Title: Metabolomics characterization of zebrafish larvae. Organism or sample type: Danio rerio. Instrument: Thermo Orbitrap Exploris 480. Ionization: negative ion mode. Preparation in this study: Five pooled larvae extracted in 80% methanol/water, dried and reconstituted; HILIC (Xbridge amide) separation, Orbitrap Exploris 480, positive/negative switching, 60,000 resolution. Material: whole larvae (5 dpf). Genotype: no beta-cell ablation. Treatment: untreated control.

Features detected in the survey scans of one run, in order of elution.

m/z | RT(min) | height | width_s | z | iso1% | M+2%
247.112 | 6.27 | 2.1e5 | 5 | - | - | -
391.139 | 6.27 | 2.1e5 | 5 | - | - | -
192.051 | 6.27 | 1.6e5 | 4 | - | - | -
261.028 | 6.27 | 1.5e5 | 6 | - | - | -
225.088 | 6.27 | 1.4e5 | 4 | - | - | -
189.040 | 6.27 | 1.3e5 | 5 | - | - | -
259.013 | 6.27 | 1.2e5 | 9 | - | - | -
265.120 | 6.27 | 1.2e5 | 3 | - | - | -
134.036 | 6.27 | 1.1e5 | 7 | - | - | -
370.120 | 6.27 | 1.0e5 | 7 | - | - | -
138.020 | 6.27 | 8.7e4 | 5 | - | - | -
302.212 | 6.27 | 8.6e4 | 5 | - | - | -
506.262 | 6.27 | 8.3e4 | 4 | - | - | -
180.067 | 6.27 | 7.6e4 | 11 | - | - | -
266.114 | 6.27 | 7.5e4 | 3 | - | - | -
326.054 | 6.27 | 7.4e4 | 3 | - | - | -
162.023 | 6.27 | 6.3e4 | 22 | - | - | -
259.083 | 6.27 | 5.9e4 | 8 | - | - | -
457.115 | 6.27 | 5.6e4 | 4 | - | - | -
481.247 | 6.28 | 3.1e5 | 16 | 2 | 58 | -
221.093 | 6.28 | 2.7e5 | 4 | - | - | -
279.135 | 6.28 | 2.5e5 | 4 | - | - | -
250.058 | 6.28 | 1.9e5 | 5 | - | - | -
167.061 | 6.28 | 1.6e5 | 5 | - | - | -
163.025 | 6.28 | 1.5e5 | 7 | - | - | -
119.026 | 6.28 | 1.3e5 | 3 | - | - | -
151.056 | 6.28 | 7.5e4 | 3 | - | - | -
318.062 | 6.28 | 7.3e4 | 5 | - | - | -
121.046 | 6.28 | 5.6e4 | 5 | - | - | -
76.040 | 6.29 | 4.5e5 | 3 | - | - | -
343.123 | 6.29 | 3.7e5 | 5 | - | - | -
199.038 | 6.29 | 2.9e5 | 5 | - | - | -
317.126 | 6.29 | 2.9e5 | 4 | - | - | -
244.015 | 6.29 | 2.9e5 | 5 | - | - | -
474.236 | 6.29 | 1.5e5 | 4 | - | - | -
330.203 | 6.29 | 1.2e5 | 5 | - | - | -
286.177 | 6.29 | 1.2e5 | 7 | - | - | -
429.091 | 6.29 | 9.0e4 | 5 | - | - | -
395.114 | 6.29 | 6.7e4 | 4 | - | - | -
342.119 | 6.29 | 6.3e4 | 4 | - | - | -
234.124 | 6.29 | 6.3e4 | 3 | - | - | -
180.053 | 6.30 | 3.1e5 | 11 | - | - | -
251.104 | 6.30 | 2.9e5 | 7 | - | - | -
865.579 | 6.30 | 1.6e5 | 58 | - | - | -
762.944 | 6.30 | 1.4e5 | 4 | 2 | 85 | -
344.040 | 6.30 | 1.4e5 | 16 | - | - | -
350.109 | 6.30 | 1.1e5 | 5 | - | - | -
775.952 | 6.30 | 1.1e5 | 3 | 2 | 116 | -
195.061 | 6.30 | 1.0e5 | 6 | - | - | -
219.081 | 6.30 | 7.5e4 | 4 | - | - | -
480.239 | 6.30 | 7.3e4 | 20 | - | - | -
288.120 | 6.30 | 7.2e4 | 3 | - | - | -
467.231 | 6.30 | 6.9e4 | 11 | - | - | -
261.125 | 6.30 | 6.8e4 | 5 | - | - | -
94.005 | 6.30 | 6.0e4 | 12 | - | - | -
667.088 | 6.30 | 5.8e4 | 16 | - | - | -
215.140 | 6.32 | 3.7e5 | 4 | - | - | -
385.246 | 6.32 | 3.1e5 | 4 | 1 | 24 | -
134.049 | 6.32 | 1.6e5 | 3 | - | - | -
292.130 | 6.32 | 1.5e5 | 4 | - | - | -
316.188 | 6.32 | 1.4e5 | 4 | - | - | -
227.961 | 6.32 | 1.4e5 | 5 | - | - | -
748.928 | 6.32 | 9.9e4 | 3 | 1 | 57 | -
108.029 | 6.32 | 8.3e4 | 9 | - | - | -
227.168 | 6.32 | 8.1e4 | 3 | - | - | -
257.078 | 6.32 | 7.0e4 | 3 | - | - | -
320.062 | 6.33 | 1.2e5 | 5 | - | - | -
734.913 | 6.33 | 1.1e5 | 3 | 2 | 86 | -
160.043 | 6.33 | 9.5e4 | 7 | - | - | -
178.053 | 6.34 | 6.4e5 | 7 | - | - | -
242.034 | 6.34 | 6.3e5 | 6 | 1 | 8 | -
210.104 | 6.34 | 2.4e5 | 3 | - | - | -
124.002 | 6.34 | 1.7e5 | 16 | - | - | -
200.023 | 6.34 | 1.5e5 | 4 | - | - | -
256.109 | 6.34 | 1.5e5 | 3 | - | - | -
272.057 | 6.34 | 1.3e5 | 5 | - | - | -
253.110 | 6.34 | 1.1e5 | 3 | - | - | -
388.091 | 6.34 | 1.0e5 | 6 | - | - | -
326.209 | 6.34 | 8.2e4 | 7 | - | - | -
177.050 | 6.34 | 6.9e4 | 6 | - | - | -
770.941 | 6.34 | 6.4e4 | 4 | 2 | 92 | -
203.056 | 6.35 | 6.4e5 | 18 | 1 | 12 | -
373.078 | 6.35 | 4.0e5 | 18 | 1 | 18 | -
405.104 | 6.35 | 3.6e5 | 18 | - | - | -
121.027 | 6.35 | 2.8e5 | 7 | - | - | -
728.894 | 6.35 | 2.7e5 | 4 | 2 | 75 | -
308.138 | 6.35 | 1.8e5 | 3 | - | - | -
304.034 | 6.35 | 1.5e5 | 13 | - | - | -
229.083 | 6.35 | 1.1e5 | 5 | - | - | -
290.115 | 6.35 | 9.4e4 | 5 | - | - | -
400.090 | 6.35 | 5.6e4 | 9 | - | - | -
247.094 | 6.36 | 4.2e5 | 6 | 1 | 10 | 19
252.074 | 6.36 | 3.8e5 | 11 | 1 | 13 | -
387.134 | 6.36 | 3.2e5 | 5 | 1 | 17 | -
325.060 | 6.36 | 2.7e5 | 13 | 1 | 10 | -
287.052 | 6.36 | 2.2e5 | 6 | - | - | -
271.023 | 6.36 | 1.3e5 | 12 | - | - | -
240.993 | 6.36 | 1.2e5 | 15 | - | - | -
401.183 | 6.36 | 1.0e5 | 5 | 1 | 30 | -
119.026 | 6.38 | 3.9e5 | 5 | - | - | -
